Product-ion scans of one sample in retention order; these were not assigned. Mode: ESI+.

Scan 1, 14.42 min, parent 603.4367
103.0410/29
137.0553/25
155.0347/25
166.9637/40
177.1111/39
204.0247/29
208.1027/40
242.1068/31
289.1753/24
306.2007/27
310.1725/27
313.1024/29
318.2433/100
319.2486/58
320.2557/79
320.2803/76
338.2489/24
342.2161/36
358.1742/28
368.2266/27
372.2512/24
408.7631/26
415.2212/34
437.2961/26
470.2588/27
481.2339/37
589.3212/27
601.4629/44

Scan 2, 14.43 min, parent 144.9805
98.9639/3
103.9555/17
104.8903/4
104.9600/4
105.9532/21
115.0503/4
121.9658/100
122.9629/2
123.9645/29
126.9734/3
129.9632/5
131.9622/81
132.1626/3
132.9541/3
133.9627/35
135.9877/5
137.9863/4

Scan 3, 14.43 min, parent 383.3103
95.0844/78
105.0831/60
109.0621/58
111.1202/66
116.0538/56
120.1040/66
143.0001/100
168.0335/52
169.0342/52
172.1251/54
173.9984/49
174.1262/52
178.9856/62
181.0322/60
183.0467/48
187.0104/89
188.0130/51
191.0088/55
198.0416/52
200.9949/48
205.0216/70
210.0547/54
219.1840/63
252.0652/57
300.2175/48
314.2116/48
326.3008/52
340.3602/79

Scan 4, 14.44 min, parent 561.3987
97.0650/2
100.0759/2
111.1165/2
117.0896/2
128.1079/3
142.1246/3
160.0237/2
184.9854/2
213.0806/2
235.1968/2
245.0272/2
247.2398/3
250.1807/3
252.1375/2
265.2566/3
266.1960/2
281.1465/2
282.2803/7
318.2300/3
334.2185/2
334.2525/2
447.7955/2
520.0572/2
558.4316/2
559.1142/2
559.4211/64
559.8232/2
561.3970/100

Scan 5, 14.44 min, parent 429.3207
120.0806/2
135.0787/1
139.1096/1
166.0902/1
167.1062/3
168.1053/2
171.0007/1
171.0200/1
172.1115/1
185.1197/1
189.0117/4
203.1261/2
211.0386/1
301.1327/3
302.1543/2
303.1013/1
309.2780/2
311.2939/7
311.3402/4
312.2961/2
312.3223/1
315.1197/7
316.1224/3
317.1346/2
361.2339/2
427.2491/10
427.3401/10
429.3217/100

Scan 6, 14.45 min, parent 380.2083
131.0020/37
141.0006/27
142.9973/26
145.0188/24
153.0224/31
155.0121/17
157.0176/19
167.0118/20
167.0359/46
169.0269/20
170.9945/100
174.9907/38
181.0485/24
183.0386/22
185.0099/100
187.0093/21
189.0065/66
191.0016/31
193.0467/21
195.0692/42
199.0012/53
199.0270/90
200.9923/19
201.0226/29
203.0210/23
205.0276/20
213.0350/19
239.0587/19

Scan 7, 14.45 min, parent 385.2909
116.0498/5
121.0633/5
121.9641/4
132.9930/4
157.0050/3
159.0183/3
172.9891/3
173.0065/3
174.0057/5
175.0097/4
176.0294/3
177.9863/4
178.9839/4
186.9982/4
187.0523/4
188.0081/3
189.0096/4
195.0237/3
200.9927/6
202.0212/5
204.0460/3
207.0092/4
245.0877/4
257.1293/4
287.1633/4
320.2627/3
383.3106/50
385.2939/100

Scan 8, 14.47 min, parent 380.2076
131.0004/51
140.9943/41
142.9993/34
152.9940/19
153.0203/23
157.0158/20
165.0224/18
167.0135/24
167.0367/35
169.0294/16
170.9958/45
171.0317/16
172.9904/24
174.9904/45
176.9882/17
181.0528/52
183.0144/16
184.9849/50
185.0110/100
185.0473/16
187.0040/51
189.0042/63
199.0024/70
199.0249/80
200.9963/22
203.0201/37
209.0830/18
213.0428/16

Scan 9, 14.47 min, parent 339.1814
95.0876/13
97.1018/46
100.0760/15
111.1162/42
114.0912/37
121.1023/18
123.1169/14
125.0982/22
128.1038/20
135.1175/22
142.1271/12
149.1301/14
151.1493/13
156.1374/28
163.1497/15
170.1584/15
184.1735/13
187.0035/19
189.0018/15
197.1855/15
226.2142/22
296.3055/15
303.3035/54
304.3124/18
321.3171/68
322.3207/27
337.1867/13
337.2480/100

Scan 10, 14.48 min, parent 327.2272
95.0842/2
96.0860/1
97.0629/1
99.0769/1
102.0928/10
107.0839/2
108.0891/1
111.0769/3
111.1175/1
116.1059/5
119.0850/1
121.1036/2
129.0719/1
130.1207/2
132.0746/2
136.0877/1
139.1157/3
142.9888/1
144.1359/1
149.1296/3
155.1119/1
177.1612/2
185.1405/1
186.2129/2
187.1940/1
284.2949/100
285.2991/23
286.3003/2

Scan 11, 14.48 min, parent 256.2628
95.0806/23
97.0737/15
97.1022/42
100.0757/14
100.1114/9
102.0907/100
103.0977/11
107.0866/24
109.1008/19
110.0978/10
111.0806/37
114.0886/13
116.1065/33
121.0955/9
123.1188/9
125.0936/10
128.1079/12
130.0472/9
130.1232/21
148.9719/9
150.0607/10
158.1538/11
161.1317/10
178.0837/9
186.1941/10
212.2435/11
232.9625/15
256.2599/54

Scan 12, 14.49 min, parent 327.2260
95.0875/3
97.0649/2
98.1057/3
102.0927/11
107.0481/1
107.0822/2
109.1000/4
116.1089/3
121.1042/2
122.0976/1
124.1219/1
135.1203/3
158.1618/2
169.1544/2
172.1670/2
186.1826/2
190.0940/1
200.2091/1
214.2100/2
230.0760/2
242.2612/2
243.2188/1
273.2274/1
281.1526/2
283.7718/1
284.2964/100
285.2961/28
286.3003/3

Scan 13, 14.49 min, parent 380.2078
130.9990/29
139.0036/17
140.9934/27
141.0179/17
142.9982/29
153.0202/25
155.0071/18
159.0100/19
167.0338/44
169.0223/23
170.9968/54
171.0289/28
172.9895/31
174.9914/63
181.0253/18
181.0502/25
183.0329/22
184.9835/40
185.0110/100
187.0056/44
189.0040/47
191.0001/30
195.0623/17
199.0041/45
199.0261/64
201.0187/28
203.0245/35
213.0340/18

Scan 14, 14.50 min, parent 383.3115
132.9946/5
141.0019/2
142.9958/3
144.9971/3
153.0141/2
155.0212/3
156.9929/3
157.0108/3
157.0270/3
169.0288/4
170.9979/2
171.9986/3
172.9911/7
174.9857/3
176.9834/7
183.0158/2
183.0525/5
186.0126/3
187.0047/14
189.0053/3
191.0000/7
197.0641/3
200.9946/10
201.0213/7
203.0265/3
205.0177/3
219.0272/3
383.3147/100

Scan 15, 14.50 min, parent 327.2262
95.0880/5
96.0880/5
102.0902/11
103.0972/4
104.0702/3
107.0849/3
109.0256/3
109.1040/5
114.0851/3
116.1041/8
120.0791/3
129.9917/3
133.0997/3
149.1389/3
150.1055/3
151.1481/3
158.1549/3
172.1705/3
177.1380/3
189.9937/3
196.1385/3
215.2419/4
233.8978/4
239.1788/3
284.2933/100
285.2987/29
313.1150/3
322.9355/3

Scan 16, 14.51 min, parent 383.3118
131.0041/2
142.9931/2
144.9960/2
153.0210/1
155.0166/2
156.9914/1
157.0146/1
159.0064/2
167.0078/2
169.0307/2
170.0255/2
170.9978/2
172.9909/3
174.9895/1
176.9848/3
181.0446/1
183.0213/2
183.0418/2
184.9833/2
185.0140/2
187.0052/9
189.0037/2
190.9974/5
199.0013/2
200.9999/2
201.0211/4
205.0186/1
383.3147/100

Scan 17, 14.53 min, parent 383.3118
132.9970/1
142.9894/1
144.9916/1
155.0370/1
156.9910/1
159.0095/1
170.9732/1
172.9965/1
173.0324/1
174.9949/1
176.9870/1
183.0522/2
185.0112/2
186.0197/1
186.9827/3
187.0050/5
188.0108/1
189.0038/2
190.0261/1
190.9983/3
192.9988/1
199.0072/1
199.0300/1
200.9959/2
201.0251/2
205.0191/1
211.0785/1
383.3134/100

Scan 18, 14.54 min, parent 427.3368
109.1009/3
127.1063/5
133.0834/3
137.0949/4
139.1114/9
143.0840/4
167.1049/15
171.0077/6
172.0244/3
173.1207/3
184.0303/4
185.1172/8
189.0159/19
203.0459/3
211.9350/3
301.1417/5
302.1505/5
310.2685/3
310.2951/4
311.3014/12
315.1220/30
316.1355/4
331.1432/3
335.2534/4
365.1942/3
425.2870/5
425.3286/7
427.3407/100

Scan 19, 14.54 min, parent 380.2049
130.9985/35
143.0011/23
152.9960/33
153.0197/30
155.0142/20
157.0149/31
165.0200/22
167.0094/20
167.0368/52
170.9950/50
171.0297/23
174.9906/44
176.9852/22
181.0285/24
181.0474/34
183.0414/28
184.9877/50
185.0114/100
186.9791/25
187.0047/37
189.0067/66
193.0513/20
195.0692/23
199.0002/45
199.0235/33
200.9969/34
201.0171/26
213.0137/21

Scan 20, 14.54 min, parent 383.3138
95.0858/2
128.9757/2
132.9972/5
142.9885/4
143.0118/2
153.0052/2
154.0284/2
155.0180/3
159.0046/3
169.0385/2
170.9917/3
172.9901/3
173.0292/2
174.9915/2
176.9877/3
183.0387/3
184.9876/3
185.0362/2
186.9800/2
187.0034/9
191.0012/3
195.0259/2
197.0618/4
201.0171/4
205.0177/2
221.0617/2
324.3337/3
383.3138/100

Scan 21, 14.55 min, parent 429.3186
100.1209/1
107.0569/1
109.0890/1
109.1020/2
121.0953/2
127.1102/3
139.1125/5
161.0333/1
167.1041/3
171.0426/3
185.1171/3
185.1428/1
189.0109/3
190.0207/2
203.1304/2
217.1477/1
301.1427/6
303.0917/1
311.2963/13
312.2980/2
315.1186/11
317.1271/2
385.3151/1
413.2505/2
415.1758/2
427.2417/4
427.3389/18
429.3229/100

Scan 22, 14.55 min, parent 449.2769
96.0743/24
110.1217/21
111.0799/25
120.0409/23
140.0660/23
146.9280/23
154.1332/27
155.0819/21
156.1094/26
184.9709/21
187.1191/27
194.1227/27
196.0883/29
207.0925/23
215.0849/30
227.0764/22
250.1667/21
255.9834/23
305.2563/21
318.2514/26
337.1583/24
337.2311/51
384.2330/21
406.2549/100
407.2591/47
432.3112/25
447.2951/32
447.3539/47

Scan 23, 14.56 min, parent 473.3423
116.0500/1
127.1102/1
129.9729/1
144.9423/1
149.0178/1
171.1403/1
172.1189/1
177.1010/1
187.0499/1
196.0965/1
210.1092/1
211.1252/1
254.0813/1
302.2392/1
318.2289/1
328.1090/1
346.1331/1
353.1880/1
355.2430/1
361.0934/1
427.2252/1
432.1243/1
469.5503/1
471.2077/1
471.2431/2
471.3201/2
471.3670/12
473.3458/100

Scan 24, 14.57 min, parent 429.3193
95.0851/2
97.1036/1
109.0989/1
121.0987/2
127.1117/1
155.0744/1
167.1022/4
170.1280/1
171.0223/1
185.1154/2
186.1178/2
189.0117/9
203.1286/4
301.1450/3
302.1346/2
309.2727/1
309.2994/1
311.2960/13
312.3041/3
315.1268/7
347.2013/1
361.2769/1
388.2748/1
427.2342/3
427.2677/3
427.3393/10
427.3842/3
429.3199/100

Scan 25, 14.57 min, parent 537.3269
102.0910/9
133.0943/12
139.0728/6
167.0863/7
186.9517/11
217.0539/7
256.2620/100
262.8625/7
283.2580/41
284.3108/30
302.3293/8
311.2934/69
317.8009/6
318.8120/9
335.2311/9
350.2555/6
363.7863/10
381.8067/8
381.8514/11
408.7867/8
410.4513/7
426.8251/7
453.7827/12
467.3470/14
471.7968/8
497.3216/8
535.2803/10
535.3636/22

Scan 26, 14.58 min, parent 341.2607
95.0849/55
100.0772/75
103.0984/44
119.0862/44
131.0017/52
135.1129/45
140.9937/100
149.0084/47
149.1303/67
155.0206/48
167.0930/44
170.9909/44
176.9895/44
178.0885/69
179.0374/47
181.0551/61
183.0154/82
184.9865/84
186.0332/46
186.9842/48
188.9877/46
189.1017/57
203.0166/51
228.0990/45
234.0639/60
243.0246/47
282.2673/46
299.3262/51

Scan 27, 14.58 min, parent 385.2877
121.9627/2
142.9957/2
145.0006/3
157.0092/3
172.1233/4
172.9984/3
175.0119/2
175.0689/2
177.0070/2
183.0584/4
184.0225/2
187.0030/2
188.0073/2
191.0000/3
192.0019/2
199.0664/3
201.9928/2
203.0086/3
203.0726/3
209.0809/2
231.0946/3
257.1355/2
258.0848/2
285.1914/2
318.2664/2
324.3232/2
383.3149/38
385.2920/100

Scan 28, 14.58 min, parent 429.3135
103.0563/1
127.1128/4
135.0809/1
139.1209/1
151.1015/1
167.1053/3
169.1202/1
171.0150/1
172.0031/1
185.1201/2
189.0200/5
221.1438/1
249.1133/1
287.0957/1
300.0944/1
301.1470/3
311.2969/10
311.3615/1
312.3043/1
315.1234/5
316.1245/2
317.0966/1
319.0774/1
427.2008/1
427.2515/5
427.3440/7
427.3978/2
429.3197/100

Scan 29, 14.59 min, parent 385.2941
116.0552/2
145.1022/2
157.9970/2
158.9934/2
159.0089/2
164.1047/2
173.9988/2
176.9863/2
177.0153/2
177.9768/2
184.8921/2
188.0184/5
191.0100/3
201.0170/2
201.0718/2
202.9892/2
204.0291/2
205.0182/3
214.0179/2
243.0681/2
269.2642/2
285.1604/2
294.3132/3
306.2681/2
318.2466/2
369.2302/2
383.3110/26
385.2940/100

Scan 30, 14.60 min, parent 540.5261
199.0915/5
219.0050/3
256.2633/100
257.2697/24
258.2928/4
265.9147/5
269.0805/3
274.2748/12
275.2745/3
283.2646/22
284.2961/40
285.2951/9
286.2989/3
295.9945/3
311.2932/78
312.2975/9
337.0915/3
345.3220/3
354.1819/3
372.2307/4
381.0754/4
427.1821/4
441.2349/3
447.4527/3
457.2172/4
537.3368/9
538.3489/65
540.5317/91

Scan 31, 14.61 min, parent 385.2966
116.0511/6
124.9726/2
130.9987/2
143.0865/1
159.9841/1
169.0258/2
174.0072/2
177.0008/2
181.0488/2
184.0518/2
186.0235/1
188.9986/2
192.9904/1
198.0158/2
199.0486/1
200.9967/2
211.0437/2
215.0919/2
233.0315/2
239.1635/1
294.3090/1
294.3361/1
318.2429/2
383.2027/1
383.3137/21
383.3589/5
383.4666/2
385.2928/100

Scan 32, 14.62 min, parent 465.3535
142.0877/9
149.9798/9
151.1039/11
156.0864/10
176.0643/10
177.0469/11
182.0278/9
189.0080/10
191.0389/11
217.0136/9
223.0591/10
227.0265/9
229.0677/9
239.0821/9
241.0855/9
262.1789/10
268.9906/11
280.2547/12
290.2138/9
299.0541/15
320.2613/15
325.9743/10
337.2236/11
355.1217/9
367.1344/11
379.1597/13
420.2887/11
463.3022/100

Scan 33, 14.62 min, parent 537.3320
133.0872/13
153.0552/6
201.8633/6
256.2643/100
260.1688/7
272.2863/6
274.2726/14
281.1085/7
282.2743/7
283.2655/20
284.2984/42
302.3041/7
309.2526/7
311.1787/6
311.2962/51
312.3180/7
318.7980/14
320.2425/11
363.7946/7
364.0193/7
395.0924/7
397.1016/7
408.7887/29
426.7940/13
441.1478/6
514.0612/6
523.2471/6
535.3380/12

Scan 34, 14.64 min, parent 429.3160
111.1195/1
127.1070/1
139.1211/1
139.1449/1
149.1302/1
163.1263/1
167.1017/5
171.0065/2
185.1138/1
189.0131/4
190.0188/1
203.1320/1
203.9361/1
233.0995/1
257.1299/1
301.1420/3
309.2665/3
309.3081/1
311.2988/10
311.3330/3
312.3021/1
315.1292/3
316.1291/1
369.1927/1
427.2453/5
427.3339/6
427.3934/2
429.3179/100

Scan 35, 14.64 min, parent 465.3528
99.0509/6
107.0952/5
132.0683/5
134.0961/5
170.1117/8
170.1330/5
172.1027/9
185.0107/6
195.1250/6
201.0065/6
223.0676/5
226.0509/5
238.0695/5
251.8397/5
252.9786/5
260.1132/5
268.2685/7
314.1091/7
320.2578/13
321.2964/6
336.1772/5
339.1964/7
406.3137/5
422.2625/5
439.2717/5
462.3298/6
463.3147/56
465.3570/100

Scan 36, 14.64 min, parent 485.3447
108.0936/17
115.1011/16
121.0716/32
133.0816/44
145.0141/19
184.1373/16
189.0140/16
200.2132/38
207.1164/25
210.1189/34
228.2364/100
255.2319/20
256.2672/21
277.2299/16
278.2246/16
283.2682/58
284.2671/34
309.2449/17
316.2393/16
319.2232/16
356.1370/27
357.1172/16
358.2500/17
421.3589/19
483.2477/58
483.3025/32
483.3742/70
483.4438/20

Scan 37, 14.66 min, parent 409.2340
120.0868/4
122.0624/4
140.0020/4
140.9970/4
159.0032/5
161.0376/3
165.0251/5
169.0246/3
170.9871/4
173.0141/9
174.9972/5
175.0135/6
177.0102/5
184.9792/4
185.0112/5
185.0473/3
189.0053/5
196.1119/16
197.1137/12
232.1012/5
239.0726/4
274.0697/3
327.1852/4
341.2588/4
406.2699/7
407.1903/5
407.2559/100
407.3592/4

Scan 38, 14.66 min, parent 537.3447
133.0848/1
156.0767/1
163.0097/1
183.9819/1
184.8853/1
185.0085/1
198.2214/1
256.2648/30
257.2645/2
258.2817/1
269.0012/1
274.2750/4
280.9365/1
283.2616/8
284.2968/12
299.3049/1
311.2975/15
312.2975/2
318.7919/3
336.8003/2
342.9670/1
363.7939/2
381.8116/1
408.7983/1
426.8159/3
453.7920/2
535.3613/2
537.3406/100

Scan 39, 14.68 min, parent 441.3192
121.0635/10
125.0978/9
127.1472/5
154.9818/5
159.0059/6
160.0870/5
167.0522/5
167.1016/12
174.0048/5
181.0912/12
189.0140/7
197.0101/6
224.2173/5
241.0461/8
261.2366/5
301.1357/7
313.0977/6
315.1215/7
321.2950/5
329.0980/11
331.1173/15
336.1884/5
354.2777/5
439.1876/6
439.2265/19
439.2818/5
439.3416/10
441.3154/100

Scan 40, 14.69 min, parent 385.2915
102.0913/2
109.0991/2
129.1310/3
152.9862/2
158.0157/2
170.0361/2
172.1271/3
173.0053/3
174.0042/3
174.9937/3
184.0020/3
184.9926/2
185.0177/3
187.0031/2
193.1526/2
198.9999/2
199.0355/2
201.9481/3
223.1074/4
233.0328/2
233.0734/2
294.3162/3
318.2322/4
318.2675/2
342.2253/3
356.2124/3
383.3112/21
385.2943/100

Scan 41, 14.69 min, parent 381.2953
116.9881/42
142.9278/28
143.0180/31
152.9928/49
157.0151/47
159.0128/44
170.9989/60
174.9884/26
181.0594/63
183.0490/40
185.0085/48
189.0183/38
190.8980/38
195.0687/33
196.0112/31
199.0401/41
201.0218/33
202.0039/26
203.0376/27
213.0398/33
231.0633/30
235.0937/27
241.0108/40
257.1039/31
268.2469/26
306.2121/26
333.1844/28
381.2992/100

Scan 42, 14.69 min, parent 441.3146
129.9803/10
146.0855/11
149.0180/15
171.0771/9
189.0189/9
205.0044/8
244.0954/8
280.2637/8
283.1694/10
293.1161/8
301.1309/11
313.1007/10
315.1224/11
317.0856/9
317.1324/10
329.1057/9
331.1137/11
331.1431/12
349.1609/9
349.1911/9
349.6579/8
353.2167/10
380.3506/8
423.2775/9
439.2011/11
439.2250/12
439.2548/12
441.3210/100

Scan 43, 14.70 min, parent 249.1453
95.0821/22
98.9590/28
115.9651/59
116.9684/25
118.9704/47
126.9682/33
129.9803/25
131.9945/29
135.9704/49
137.9673/22
139.9890/24
141.9890/36
145.9595/23
146.9635/36
148.9717/29
150.9671/26
157.9764/68
158.9832/100
159.9890/60
163.9888/45
166.9841/42
168.9794/24
169.9729/50
175.9922/24
176.9823/43
187.9891/32
190.0018/83
191.9924/23

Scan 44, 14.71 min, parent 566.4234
95.0864/70
97.1007/49
109.0998/29
123.1161/23
241.0209/39
254.1412/53
255.1442/27
267.2711/99
268.2672/29
341.3053/100
342.3124/41
385.7722/35
386.2805/15
387.2754/93
387.7701/33
388.2741/28
388.7826/18
389.2652/14
415.2380/46
417.2487/17
433.2430/56
435.2420/27
489.2709/41
507.2910/83
508.2845/33
509.2776/33
511.2810/16
564.6305/15

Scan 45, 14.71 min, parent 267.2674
95.0840/22
106.9604/18
115.9649/48
116.9701/47
117.9599/23
118.9623/45
126.9682/51
127.9636/28
129.9831/22
131.9901/23
134.9587/19
135.9669/80
137.9622/17
141.9840/24
141.9950/27
144.9560/21
145.9602/45
149.0034/21
157.9743/46
158.9825/100
159.9863/22
160.9814/19
163.9926/21
166.9821/72
169.9701/18
176.9800/53
189.9992/59
228.2357/20

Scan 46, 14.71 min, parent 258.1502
95.0865/3
96.0899/1
97.0678/2
97.1030/3
100.0762/2
102.0921/13
114.0203/2
116.1049/6
117.1249/2
121.0988/3
128.1051/2
131.0051/2
135.1146/2
144.1377/5
144.9801/1
147.0800/2
149.0196/2
151.9891/1
158.1529/2
160.0791/2
160.8356/1
163.0106/2
172.1700/2
198.2233/2
213.0758/2
214.2134/2
217.1586/1
256.2639/100

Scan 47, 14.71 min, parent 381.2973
96.0489/34
107.0691/33
109.1110/31
121.0622/33
147.0151/49
150.9860/35
159.0095/35
171.1380/32
174.0039/56
174.1293/35
177.0053/60
180.9925/34
181.0560/59
182.0151/33
184.0294/35
185.0102/100
189.0093/42
195.0511/42
201.0231/67
203.0344/42
211.0272/33
211.1372/31
215.0323/44
221.0099/33
231.1144/36
253.0987/35
340.3635/47
381.2959/51

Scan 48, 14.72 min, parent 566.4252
95.0854/36
97.1019/18
99.0818/16
99.1197/25
123.1219/21
137.1335/24
241.0260/14
243.0131/16
247.0475/15
254.1415/100
267.2719/100
268.2627/24
285.2935/17
341.3066/75
342.3026/21
387.2758/69
387.7725/17
388.2788/47
388.7724/28
415.2340/43
433.2606/41
451.2566/16
489.2778/31
492.2762/15
507.2891/85
508.2893/26
509.2880/23
564.6285/16

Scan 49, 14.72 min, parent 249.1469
109.1064/38
115.9657/29
117.9564/31
118.9638/25
127.9641/22
128.9650/24
131.9750/28
135.9711/35
137.9596/21
141.9816/62
145.9619/38
145.9758/36
148.9718/34
150.9736/20
157.9777/45
158.9799/48
159.9699/27
160.9750/38
163.9852/27
166.9845/53
168.9794/31
169.9680/25
175.9815/21
176.9813/48
187.9850/57
189.9992/100
191.9935/26
193.9920/22

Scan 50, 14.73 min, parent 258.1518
97.0778/2
97.1037/2
102.0937/11
109.1198/1
111.0836/3
116.1053/10
123.1213/1
130.1220/5
138.1281/1
139.1151/2
144.1380/7
157.9701/2
158.1532/3
171.0754/2
171.9820/2
174.1255/2
176.9798/3
177.0999/2
189.8966/2
189.9982/2
200.2027/2
215.0643/1
215.8880/2
217.1417/1
228.2339/2
233.1254/1
240.2698/2
256.2631/100

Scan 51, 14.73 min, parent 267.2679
95.0871/64
100.0733/22
115.9630/70
116.9707/66
117.9678/21
118.9658/33
126.9686/61
127.9645/24
128.9605/67
129.9802/44
133.9746/21
134.9611/22
135.9690/100
141.9834/24
145.9692/56
146.9609/37
148.9748/69
157.9749/83
158.9802/59
164.9706/27
164.9853/30
166.9852/60
169.9749/30
175.9768/22
176.9806/19
187.9803/20
190.0033/51
228.2366/25

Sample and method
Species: Penicillium solitum
Mass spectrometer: compact
Preparation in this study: Cultures grown on Cheese Curd Agar, extracted with acetonitrile, analysed by LC-MS/MS on a Bruker compact instrument.
Run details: medium: Cheese Curd Agar; method: LC-MS/MS, Bruker compact; genotype: laeA knockout; extract: acetonitrile
Title: 20200304 WT laeA P.solitum extracts
Repository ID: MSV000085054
